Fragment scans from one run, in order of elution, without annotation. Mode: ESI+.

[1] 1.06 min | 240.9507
Peak m/z | Rel. Int.
:--- | :---
74.0103 | 9
88.9433 | 9
116.9068 | 9
142.0765 | 8
149.9656 | 7
159.0702 | 8
162.9745 | 100
163.9791 | 9
164.9720 | 11
180.9832 | 48
181.0495 | 7
181.9906 | 7
182.9853 | 8
190.9905 | 8

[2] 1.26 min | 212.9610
Peak m/z | Rel. Int.
:--- | :---
97.9945 | 10
107.0006 | 21
113.0319 | 9
116.0048 | 35
125.0112 | 11
133.0862 | 9
135.0519 | 23
137.0013 | 85
138.0013 | 21
146.0068 | 100
147.0070 | 16
155.0052 | 8
160.0780 | 9
176.0093 | 40

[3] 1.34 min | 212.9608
Peak m/z | Rel. Int.
:--- | :---
97.9960 | 20
102.0122 | 5
107.0019 | 8
107.9904 | 4
116.0047 | 13
125.9876 | 6
135.0509 | 6
135.9527 | 5
137.0015 | 50
146.0078 | 100
147.0031 | 8
155.0125 | 5
162.9788 | 5
176.0073 | 26

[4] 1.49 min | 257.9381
Peak m/z | Rel. Int.
:--- | :---
101.9491 | 14
125.0032 | 10
127.0585 | 11
133.1044 | 8
134.9576 | 26
146.0601 | 9
162.9749 | 14
164.9407 | 8
178.9470 | 100
179.9630 | 23
180.9486 | 14
196.9575 | 32
213.1335 | 8
256.2619 | 17

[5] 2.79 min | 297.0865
Peak m/z | Rel. Int.
:--- | :---
101.0253 | 6
140.1467 | 6
172.0720 | 6
189.0573 | 6
198.0386 | 6
199.0592 | 6
219.0999 | 100
220.1041 | 9
231.1049 | 6
237.1134 | 15
238.1092 | 8
247.0817 | 6
295.1140 | 15
295.1471 | 6

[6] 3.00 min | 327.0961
Peak m/z | Rel. Int.
:--- | :---
105.0366 | 97
109.0658 | 83
139.1119 | 86
162.0318 | 84
180.9973 | 100
185.0950 | 88
208.1362 | 80
209.1365 | 89
217.0905 | 92
223.0949 | 92
241.1245 | 88
249.0860 | 81
302.0837 | 81
303.1777 | 83

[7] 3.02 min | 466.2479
Peak m/z | Rel. Int.
:--- | :---
159.1185 | 6
199.1465 | 8
209.1332 | 5
211.1492 | 6
213.1635 | 5
227.1417 | 6
337.2521 | 20
338.2582 | 7
412.2852 | 100
413.2875 | 25
430.2973 | 41
431.2974 | 19
448.3046 | 10
449.3135 | 10

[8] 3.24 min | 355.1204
Peak m/z | Rel. Int.
:--- | :---
144.9936 | 66
165.0218 | 69
187.1393 | 69
199.0815 | 70
205.9943 | 78
220.0499 | 85
223.0945 | 72
279.1454 | 100
289.0566 | 73
300.2707 | 73
313.0558 | 85
325.1056 | 84
327.1900 | 74
353.1449 | 100

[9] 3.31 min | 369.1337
Peak m/z | Rel. Int.
:--- | :---
111.0095 | 35
137.0554 | 65
137.1056 | 33
181.0807 | 36
217.0966 | 36
241.1036 | 73
244.1317 | 40
247.1133 | 36
250.1916 | 33
255.1514 | 39
291.1689 | 35
330.0875 | 36
367.2132 | 100
367.2455 | 40

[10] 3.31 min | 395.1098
Peak m/z | Rel. Int.
:--- | :---
107.0863 | 73
139.1145 | 88
165.1296 | 73
171.9939 | 100
201.1115 | 68
211.0349 | 70
235.0790 | 78
267.1294 | 69
291.0602 | 81
306.2317 | 73
358.1707 | 79
363.1478 | 71
392.2644 | 74
393.2213 | 73

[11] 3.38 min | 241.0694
Peak m/z | Rel. Int.
:--- | :---
80.0234 | 7
105.0693 | 8
128.0513 | 8
130.1588 | 42
134.9768 | 13
140.1442 | 7
162.9741 | 100
163.9807 | 13
164.9708 | 12
180.9850 | 32
185.0626 | 9
197.0623 | 9
198.9956 | 9
239.1604 | 13

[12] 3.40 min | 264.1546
Peak m/z | Rel. Int.
:--- | :---
129.0531 | 70
142.1253 | 79
166.9447 | 70
171.0319 | 96
178.0963 | 72
180.9492 | 96
183.0378 | 70
185.1195 | 77
189.1045 | 74
204.9598 | 100
211.1183 | 71
222.9286 | 76
235.1335 | 70
247.1284 | 77

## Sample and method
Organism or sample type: Cyanobacteria
Acquired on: maXis
Preparation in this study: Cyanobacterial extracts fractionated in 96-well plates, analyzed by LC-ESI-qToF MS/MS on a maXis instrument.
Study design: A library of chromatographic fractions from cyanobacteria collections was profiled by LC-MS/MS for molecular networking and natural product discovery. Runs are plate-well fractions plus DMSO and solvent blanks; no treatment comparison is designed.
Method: LC-ESI-qToF MS/MS, maXis
Project: Cyanobacteria
